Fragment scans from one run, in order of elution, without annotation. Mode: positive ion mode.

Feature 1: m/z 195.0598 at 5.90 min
peak_mz,Intensity
138.0294,100
195.0598,29
110.0289,24
123.0026,15
83.0119,6
139.0322,5
108.9965,3

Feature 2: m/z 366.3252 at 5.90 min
peak_mz,Intensity
307.2471,100
308.2507,17
366.3250,15
95.0399,7
81.0204,7
109.0578,5
123.0757,4
133.0632,3
309.2537,2
93.0242,2

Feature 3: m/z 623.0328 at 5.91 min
peak_mz,Intensity
623.0314,100
540.0040,94
558.0131,33
477.9832,30
455.9800,19
393.9619,16
413.9663,14
195.0580,13
475.9876,12
415.9644,11
621.4221,10
541.0078,10
291.9218,8
311.9301,6

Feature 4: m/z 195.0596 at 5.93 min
peak_mz,Intensity
138.0294,100
195.0598,30
110.0289,22
123.0031,13
139.0325,5
83.0119,5
108.9972,3

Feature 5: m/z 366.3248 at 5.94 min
peak_mz,Intensity
307.2473,100
308.2511,21
366.3253,15
95.0400,9
81.0217,6
109.0586,5
107.0431,4
123.0771,4
121.0624,3
309.2566,2

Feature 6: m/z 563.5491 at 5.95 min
peak_mz,Intensity
282.2612,100
265.2335,21
247.2204,20
283.2646,19
97.0561,7
135.0794,6
149.0975,6
111.0746,6
114.0495,6
128.0682,6
121.0611,5
83.0374,5
142.0869,5
109.0591,5

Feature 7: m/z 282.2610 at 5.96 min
peak_mz,Intensity
83.0372,100
135.0795,72
97.0560,70
97.0201,59
107.0426,58
69.0179,58
95.0397,54
121.0613,53
100.0314,52
114.0497,48
111.0390,47
282.2609,46
149.0975,46
109.0590,43

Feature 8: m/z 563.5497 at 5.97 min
peak_mz,Intensity
282.2598,100
283.2643,19
265.2336,14
247.2198,12
135.0790,11
560.4247,8
111.0748,8
149.0970,7
128.0680,7
100.0311,6
561.4293,6
248.2241,6
142.0858,6
109.0586,6

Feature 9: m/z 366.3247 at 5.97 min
peak_mz,Intensity
307.2463,100
308.2494,23
366.3224,15
95.0401,12
81.0203,9
109.0586,5
135.0799,4
123.0776,3
133.0652,3
137.0938,2
93.0239,2

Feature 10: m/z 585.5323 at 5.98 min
peak_mz,Intensity
304.2452,100
305.2471,17
195.0609,8
583.3868,4
501.3616,3
334.2202,3
318.2222,2

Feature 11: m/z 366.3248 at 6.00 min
peak_mz,Intensity
307.2477,100
308.2510,20
366.3257,14
95.0403,13
81.0206,8
109.0570,4
107.0417,3
133.0638,3
93.0239,3
309.2517,3
135.0782,3
120.9484,2
123.0770,2
121.0596,2

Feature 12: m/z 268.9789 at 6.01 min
peak_mz,Intensity
104.9488,100
102.0484,57
88.0298,17
116.0657,13
214.1912,12
74.0086,8
186.9962,7
83.0375,7
107.9233,7
254.1146,7

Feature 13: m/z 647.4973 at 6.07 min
peak_mz,Intensity
220.1061,100
194.0876,47
223.0935,33
206.0882,26
180.0711,21
318.2222,20
222.0860,17
350.2194,16
320.2368,15
150.0547,14
221.1152,12
278.1199,10
224.0979,10
195.0630,10

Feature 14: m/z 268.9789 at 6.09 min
peak_mz,Intensity
104.9485,100
88.0287,8
186.9695,7
212.0401,7
136.0226,6
121.0349,5
102.0473,5

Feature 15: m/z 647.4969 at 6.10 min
peak_mz,Intensity
220.1062,100
194.0876,40
223.0941,34
350.2181,26
180.0693,26
365.2278,23
195.0603,22
206.0876,20
318.2231,18
222.0821,17
236.1008,15
320.2415,14
221.1116,13
150.0554,13

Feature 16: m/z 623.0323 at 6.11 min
peak_mz,Intensity
623.0322,100
540.0021,100
477.9821,40
558.0158,35
475.9856,20
331.9359,18
413.9667,16
393.9606,14
541.0051,14
415.9626,12
455.9848,12
263.2172,8
195.0596,7
621.3676,7

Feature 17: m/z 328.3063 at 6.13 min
peak_mz,Intensity
283.2444,100
284.2498,23
72.0300,14
90.0437,14
328.3028,13
184.8585,8
310.2965,4
104.9498,4
240.2414,3
270.0910,2
285.2524,2

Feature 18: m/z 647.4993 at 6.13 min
peak_mz,Intensity
220.1061,100
206.0881,23
194.0887,22
223.0933,18
222.0833,18
647.4962,16
224.0977,15
350.2179,14
180.0685,14
318.2206,14
221.1089,12
236.1043,11
184.8610,11
165.0780,9

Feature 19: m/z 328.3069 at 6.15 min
peak_mz,Intensity
283.2452,100
72.0294,20
284.2493,19
90.0448,13
328.3057,9
184.8594,5

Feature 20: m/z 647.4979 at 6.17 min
peak_mz,Intensity
220.1066,100
180.0702,47
223.0939,38
206.0899,32
318.2269,29
194.0863,24
350.2204,21
366.2158,20
645.4906,20
222.0855,18
280.1316,17
320.2419,16
184.8582,13
236.1047,13

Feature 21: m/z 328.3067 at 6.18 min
peak_mz,Intensity
283.2456,100
284.2487,19
328.3064,12
72.0288,11
90.0446,10
184.8589,4
285.2527,3

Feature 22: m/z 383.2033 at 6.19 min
peak_mz,Intensity
301.1949,100
134.9665,21
195.0582,13
184.8575,12
302.2019,12
160.9839,8
327.2121,7
183.0328,6
144.0675,4
128.0671,4
366.1173,4
159.9990,4
208.0902,4

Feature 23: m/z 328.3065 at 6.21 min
peak_mz,Intensity
283.2450,100
284.2477,20
72.0299,17
328.3071,13
90.0443,10
184.8577,4
285.2527,2
95.0413,2

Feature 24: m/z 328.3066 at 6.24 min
peak_mz,Intensity
283.2451,100
284.2482,22
72.0295,19
90.0444,13
328.3065,10
184.8581,5
285.2524,3

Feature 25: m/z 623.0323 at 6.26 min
peak_mz,Intensity
623.0317,100
540.0033,98
477.9847,32
558.0167,27
475.9923,17
393.9635,11
413.9664,11
455.9769,10
541.0109,8
415.9627,7
351.9436,7
184.8577,7
478.9859,7
331.9435,7

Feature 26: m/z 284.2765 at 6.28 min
peak_mz,Intensity
284.2770,100
102.0491,9
120.9462,8
88.0332,4
282.2828,4
134.9640,3
186.1560,3
72.0267,3
121.0579,3

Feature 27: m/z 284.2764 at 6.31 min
peak_mz,Intensity
284.2765,100
120.9469,13
100.0333,7
104.9475,6
102.0455,5
88.0282,4
116.0631,4
242.0899,4

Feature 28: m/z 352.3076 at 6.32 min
peak_mz,Intensity
104.9485,100
195.0616,28
186.9661,27
184.8588,13
72.0291,12
307.2458,10
163.0059,8
90.0463,8
138.0278,7
123.0752,5
183.0313,5

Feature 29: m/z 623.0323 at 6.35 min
peak_mz,Intensity
623.0295,100
540.0028,80
558.0143,39
477.9835,30
475.9910,14
455.9788,14
393.9639,13
351.9439,9
541.0026,9
184.8581,8
331.9377,8
415.9621,7
195.0583,7
413.9725,7

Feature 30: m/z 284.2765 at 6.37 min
peak_mz,Intensity
284.2762,100
120.9464,8
134.9638,6
282.1051,6
121.0593,4
85.0530,4
104.9473,4

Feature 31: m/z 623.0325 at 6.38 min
peak_mz,Intensity
540.0037,100
623.0330,99
558.0173,37
477.9841,31
393.9629,24
475.9894,23
455.9867,15
195.0592,14
541.0073,13
415.9674,10
351.9488,10
413.9666,8
289.9238,8
184.8601,7

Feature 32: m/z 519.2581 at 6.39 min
peak_mz,Intensity
519.2587,100
184.8594,15
195.0574,10
186.9667,6
184.0443,5
237.0108,5
399.0555,4
479.2588,4
517.3638,4
104.9498,4
459.2427,4
134.9665,4
86.0462,3
163.0054,3

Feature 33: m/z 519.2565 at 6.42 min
peak_mz,Intensity
519.2572,100
184.8577,12
195.0587,11
186.9663,5
184.0428,5
517.4327,4
156.9543,3
399.0538,3
104.0613,3
185.8593,3
266.8708,3
437.1932,3

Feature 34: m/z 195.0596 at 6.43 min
peak_mz,Intensity
138.0291,100
195.0597,27
110.0289,25
123.0030,13
83.0119,6
139.0325,6
108.9974,3

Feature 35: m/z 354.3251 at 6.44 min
peak_mz,Intensity
309.2614,100
195.0602,38
184.8596,28
310.2678,23
354.3229,19
104.9479,16
83.0367,14
72.0283,10
90.0435,6
307.2463,6
134.9673,6
138.0286,5

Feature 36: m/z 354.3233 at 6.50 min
peak_mz,Intensity
309.2616,100
195.0588,34
184.8598,26
354.3263,22
72.0297,22
310.2682,21
90.0441,13
104.9468,12
81.0185,8
98.0505,7
97.0554,6
163.0056,6
196.0642,6
138.0292,6

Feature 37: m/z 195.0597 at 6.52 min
peak_mz,Intensity
138.0293,100
195.0597,29
110.0290,21
123.0031,14
83.0118,6
139.0318,6
108.9968,4

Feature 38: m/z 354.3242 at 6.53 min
peak_mz,Intensity
309.2623,100
195.0586,38
90.0440,33
184.8590,24
354.3239,22
72.0305,22
310.2659,15
138.0305,13
104.9491,13
98.0498,9
283.2387,9
163.0071,9
156.9519,7
196.0616,6

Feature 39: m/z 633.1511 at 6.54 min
peak_mz,Intensity
633.1488,100
493.3691,18
220.1057,18
195.0610,15
357.0599,14
346.7757,12
284.9913,11
358.0577,8
494.3774,7
184.8586,7
631.4990,6
631.3872,6
162.8734,6
301.0486,6

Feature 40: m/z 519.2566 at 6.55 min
peak_mz,Intensity
519.2587,100
184.8610,17
195.0609,10
134.9639,7
107.9236,6
237.0110,5
184.0458,5
95.9995,4
160.9843,4
337.0996,4
517.3553,2

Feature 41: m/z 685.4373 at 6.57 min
peak_mz,Intensity
685.4387,100
519.2590,9
195.0607,5
520.2614,3
665.5146,3
196.0632,3
346.7693,3
184.8557,2
683.4488,2
177.0555,2
237.0090,2

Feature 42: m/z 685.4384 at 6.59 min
peak_mz,Intensity
685.4394,100
519.2559,7
195.0608,6
184.8607,4
520.2576,2
682.4523,2
278.0909,2
610.3934,2
683.4393,2

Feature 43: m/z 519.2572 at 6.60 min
peak_mz,Intensity
519.2579,100
184.8581,13
195.0591,7
399.0551,5
163.0074,5
175.0023,4
134.9648,3
346.7751,3
104.9487,3
517.3745,3
186.9647,2
185.8564,2
516.1752,2
261.2739,2

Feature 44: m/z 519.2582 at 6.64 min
peak_mz,Intensity
519.2576,100
184.8589,12
399.0555,6
195.0576,6
517.3785,4
237.0128,4
120.9474,3
104.9503,2
184.0468,2
132.9506,2

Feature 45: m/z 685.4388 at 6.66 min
peak_mz,Intensity
685.4396,100
519.2562,6
184.8603,6
195.0632,4
520.2585,3
293.1142,3
683.4319,2
148.9849,2
683.3223,2
162.8722,2

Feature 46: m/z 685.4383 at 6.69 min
peak_mz,Intensity
685.4393,100
519.2549,8
184.8568,7
284.7948,6
520.2621,5
195.0596,4
346.7645,3
446.7108,3

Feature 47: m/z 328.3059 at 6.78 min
peak_mz,Intensity
326.3637,100
184.8602,95
283.2449,67
284.2490,11
186.1934,11
104.9494,8
90.0451,7
185.8591,6
162.9655,6
134.9705,5
160.0025,5
72.0322,4
160.9901,4

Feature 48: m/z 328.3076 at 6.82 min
peak_mz,Intensity
326.3640,100
184.8585,92
283.2451,63
284.2469,23
186.1933,22
72.0291,16
328.3057,12
185.8580,10
90.0447,9
162.9657,6
184.1762,6
164.0739,5

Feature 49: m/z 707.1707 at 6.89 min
peak_mz,Intensity
707.1691,100
495.2693,17
184.8587,14
357.0540,13
607.3862,11
663.4526,10
551.3173,9
704.4784,6

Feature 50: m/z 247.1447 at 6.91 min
peak_mz,Intensity
124.0472,100
184.8591,18
165.0818,12
148.0506,11
189.0867,10
162.9633,10
188.0771,8
125.0484,7
107.0170,6
80.8986,6
166.9761,6

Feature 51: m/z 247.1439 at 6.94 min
peak_mz,Intensity
124.0480,100
148.0523,23
184.8594,15
125.0503,14
107.0180,9
162.9633,8
134.0545,5
80.9005,5
176.0767,5
134.9646,5
165.0848,4

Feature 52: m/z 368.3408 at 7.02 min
peak_mz,Intensity
309.2636,100
310.2664,16
368.3402,14
307.2477,8
120.9468,7
104.9484,6
184.8604,6
83.0375,5
308.2515,4
366.1497,4
138.0270,4
283.2452,3
134.9656,3
311.2748,3

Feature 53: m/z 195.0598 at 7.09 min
peak_mz,Intensity
138.0294,100
195.0600,28
110.0287,25
123.0035,11
83.0118,7
108.9975,6
139.0320,5

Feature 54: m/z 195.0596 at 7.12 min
peak_mz,Intensity
138.0291,100
195.0590,29
110.0289,26
123.0025,16
83.0119,7
139.0321,5
108.9970,4
68.9934,2

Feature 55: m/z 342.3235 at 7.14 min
peak_mz,Intensity
283.2444,100
284.2491,14
184.8589,13
342.3231,4
176.9881,3
176.0359,3
185.8555,2
175.0041,2
162.8717,2

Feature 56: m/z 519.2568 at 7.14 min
peak_mz,Intensity
519.2573,100
184.8606,11
200.8365,5
160.0025,5
237.0089,4
185.8600,4
120.9466,3
132.9480,3
296.8859,3
186.9655,3
175.0056,3
327.1779,3
399.0554,3
224.9865,2

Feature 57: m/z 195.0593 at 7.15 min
peak_mz,Intensity
138.0291,100
195.0592,29
110.0287,27
123.0029,14
83.0116,6
139.0308,5
108.9970,3
68.9928,2

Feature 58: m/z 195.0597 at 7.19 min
peak_mz,Intensity
138.0293,100
195.0594,31
110.0287,21
123.0023,13
83.0116,8
139.0320,5
108.9975,4

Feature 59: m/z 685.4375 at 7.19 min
peak_mz,Intensity
685.4380,100
519.2596,6
184.8596,5
100.0682,2
346.7781,1
134.9649,1
520.2662,1
185.8609,1
163.0030,1
683.3405,1
682.3375,1
399.0675,1
118.9311,1
266.8728,1

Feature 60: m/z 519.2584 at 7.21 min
peak_mz,Intensity
519.2574,100
184.8585,18
134.9647,9
120.9489,6
160.9868,5
237.0113,5
185.8590,5
268.9858,4
517.1496,4
517.2585,4
175.0065,3
339.0118,3
200.8319,3
517.3723,3

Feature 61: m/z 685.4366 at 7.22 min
peak_mz,Intensity
685.4385,100
519.2568,5
184.8589,5
160.9848,1
100.0682,1
609.4102,1
520.2587,1
237.0127,1
120.9479,1
309.1454,1
458.7970,1
284.8009,1
337.1451,1

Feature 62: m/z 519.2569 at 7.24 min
peak_mz,Intensity
519.2576,100
184.8591,17
134.9660,12
104.9488,9
174.9978,4
185.8584,4
160.9868,4
195.0610,4
516.3507,3
237.0134,3
517.4558,3
176.9833,3
120.9417,3
516.4457,3

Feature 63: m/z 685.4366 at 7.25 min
peak_mz,Intensity
685.4377,100
519.2574,3
184.8601,2
520.2656,1
683.4162,1
346.7719,1
347.7870,1
160.9858,1
496.2564,1
286.7943,1
100.0649,1
266.8683,1
245.0584,1
371.2058,1

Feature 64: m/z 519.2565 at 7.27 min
peak_mz,Intensity
519.2562,100
184.8585,15
175.0027,6
134.9659,6
517.3529,4
517.2346,4
156.9561,4
160.9855,3
209.0454,3
237.0117,3
337.0977,3

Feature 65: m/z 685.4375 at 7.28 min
peak_mz,Intensity
685.4365,100
519.2599,2
520.2676,1
184.8599,1
346.7778,1
160.9848,1
175.0005,1
238.0106,1
627.5438,1
100.0680,1
296.8926,1
122.9988,1
178.8673,1
200.8371,1

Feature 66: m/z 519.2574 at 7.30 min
peak_mz,Intensity
519.2561,100
184.8587,18
104.9458,4
237.0068,4
160.9864,4
195.0534,3
268.9822,3
162.9660,3
238.0134,2
266.8683,2
179.0378,2
399.0568,2
120.9465,2
193.0550,2

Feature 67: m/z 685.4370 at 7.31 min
peak_mz,Intensity
685.4375,100
519.2530,4
520.2626,2
184.8615,2
134.9655,1
552.3232,1
266.8677,1
337.0882,1
176.9822,1
156.9511,1
100.0662,1
186.9660,1
175.0048,1
213.0247,1

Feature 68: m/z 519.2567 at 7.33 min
peak_mz,Intensity
519.2574,100
184.8593,12
104.9480,6
160.9873,4
175.0043,3
237.0102,3
186.9683,3
156.9547,3
268.9788,2
517.3503,2
323.1360,2
170.9345,2
266.8723,2
399.0561,2

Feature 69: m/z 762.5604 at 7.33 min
peak_mz,Intensity
100.0678,100
685.4388,17
98.0501,15
519.2600,10
101.0712,7
346.7700,4
96.0001,4
621.0181,4
200.9440,4
184.8607,4
97.0288,4
685.5302,4

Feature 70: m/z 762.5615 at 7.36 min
peak_mz,Intensity
100.0677,100
98.0511,38
685.4368,23
519.2562,8
184.0455,6
686.4406,5
539.1457,4
759.4345,4
336.8777,4
257.9351,4
128.9154,4
188.9425,3
346.7727,3
237.0087,3

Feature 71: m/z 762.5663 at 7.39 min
peak_mz,Intensity
100.0677,100
98.0519,37
685.4387,17
101.0717,10
686.4487,9
184.8620,8
519.2643,7
160.0061,6
184.0434,6
156.9545,5
95.9971,4
760.3821,4
104.9461,3
225.0116,3

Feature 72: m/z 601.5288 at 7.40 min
peak_mz,Intensity
601.5317,100
519.2563,77
520.2621,17
184.8634,13
599.5076,9
237.0058,8
266.8715,6
268.9816,5
134.9675,5
156.9550,5
186.9683,5
351.1985,4
437.1804,4
173.0357,3

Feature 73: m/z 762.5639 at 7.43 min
peak_mz,Intensity
100.0675,100
98.0519,35
685.4409,35
184.0483,8
759.5645,5
184.8616,4
101.0702,4
399.0594,4
160.0034,3
235.1108,3
102.0818,3

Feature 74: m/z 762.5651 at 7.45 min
peak_mz,Intensity
100.0679,100
685.4392,24
98.0508,21
759.4501,6
134.9670,5
101.0736,5
160.9853,4
519.2570,3
593.2729,3
102.0862,3
183.0332,3
96.0000,3
686.4500,3
346.8617,3

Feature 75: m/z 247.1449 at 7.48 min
peak_mz,Intensity
124.0481,100
148.0507,32
125.0487,16
184.8562,11
189.0817,10
107.0166,9
165.0836,7
166.9763,6
104.9479,6
83.0103,5
162.9649,5

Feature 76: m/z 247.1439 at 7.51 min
peak_mz,Intensity
124.0469,100
148.0545,18
184.8584,16
165.0804,14
125.0495,11
162.9643,10
107.0195,7
83.0133,7

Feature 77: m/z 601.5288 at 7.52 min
peak_mz,Intensity
519.2559,100
601.5279,87
520.2649,33
120.9482,12
184.8601,12
104.9488,7
284.7950,6
599.5079,6
134.9657,6
268.9791,6
521.2673,6
282.8698,5
599.3318,4
123.0009,4

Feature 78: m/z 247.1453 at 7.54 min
peak_mz,Intensity
124.0472,100
148.0508,21
165.0805,12
184.8585,10
107.0172,10
136.0427,8
189.0823,8
104.9483,8
107.9242,6
83.0121,6
158.0616,6
162.9684,5

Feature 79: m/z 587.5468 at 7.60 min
peak_mz,Intensity
587.5475,100
184.8618,2
579.9277,1
585.5336,1
134.9684,1
156.9513,1
237.0079,1
218.9967,1
162.0184,1
162.9618,1
160.9836,1

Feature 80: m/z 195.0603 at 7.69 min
peak_mz,Intensity
138.0297,100
195.0589,25
110.0290,16
123.0031,14
139.0315,4
107.0286,3
83.0128,3
108.9967,3
108.0375,2

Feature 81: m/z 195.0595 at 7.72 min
peak_mz,Intensity
138.0292,100
195.0583,16
110.0284,15
123.0028,11
139.0306,5
108.9989,4
83.0096,3
98.0502,2
154.0281,2

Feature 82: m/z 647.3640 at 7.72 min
peak_mz,Intensity
647.3637,100
608.4177,3
160.9836,2
134.9663,2
609.4209,1
645.3602,1
160.0045,1
645.5516,1
237.0104,1
644.5289,1
176.9794,1
100.0634,1
179.0023,1
196.9652,1

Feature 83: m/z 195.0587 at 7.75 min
peak_mz,Intensity
138.0282,100
195.0585,35
110.0278,32
83.0108,16
123.0017,9
139.0309,9
111.0141,5
107.0280,4
136.0406,4
80.9840,3
95.0044,3

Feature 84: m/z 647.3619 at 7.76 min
peak_mz,Intensity
647.3615,100
608.4170,7
609.4148,4
184.8599,2
645.4738,2
645.3527,2
160.9855,2
337.0868,1
645.5662,1
186.9667,1
104.9464,1
644.5012,1
184.9930,1
610.4238,1

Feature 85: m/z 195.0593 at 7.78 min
peak_mz,Intensity
138.0292,100
110.0280,25
195.0589,24
123.0029,18
83.0117,6
107.0284,2
106.0213,2
137.0468,2
139.0334,2

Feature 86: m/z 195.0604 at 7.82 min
peak_mz,Intensity
138.0295,100
195.0611,26
110.0286,18
123.0048,16
108.9981,8
139.0340,6
107.0307,4
83.0145,3
136.0408,2
163.0263,2
136.0134,2
134.0309,2

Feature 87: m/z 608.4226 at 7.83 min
peak_mz,Intensity
608.4235,100
184.8609,5
160.9863,5
104.9491,4
123.0025,3
282.2756,3
181.0563,3
175.0052,3
186.9684,2
134.9644,2
605.4908,2
176.9851,2
197.0530,2
288.1099,2

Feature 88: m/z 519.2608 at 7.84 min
peak_mz,Intensity
519.2604,100
184.8593,7
160.9851,6
104.9522,6
134.9652,4
176.0360,4
175.0019,3
266.8755,3
517.3727,3
197.0504,3

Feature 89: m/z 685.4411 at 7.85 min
peak_mz,Intensity
685.4418,100
647.3668,2
519.2631,2
100.0684,2
98.0504,1
520.2635,1
648.3726,1
683.6333,1

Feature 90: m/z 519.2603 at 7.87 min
peak_mz,Intensity
519.2576,100
120.9459,4
162.9698,4
160.9861,3
266.8708,3
184.8600,3
186.9662,3
195.0725,2
128.9171,2
293.1553,2

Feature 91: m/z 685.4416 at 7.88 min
peak_mz,Intensity
685.4413,100
100.0680,2
519.2582,1
647.3723,1
648.3754,1

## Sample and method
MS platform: impact HD
Study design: Bacterial strains (Paenibacillus peoriae, Pseudomonas fluorescens and an unknown Paenibacillus) were grown on ground coffee and sampled over a time course of 0 to 7 days. Coffee without inoculum serves as a matrix control.
This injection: extract: 50% methanol in water; material: ground coffee culture extract; run type: medium control; time: day 7
Title: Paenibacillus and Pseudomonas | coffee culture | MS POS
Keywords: Coffee, Microbial culture
Repository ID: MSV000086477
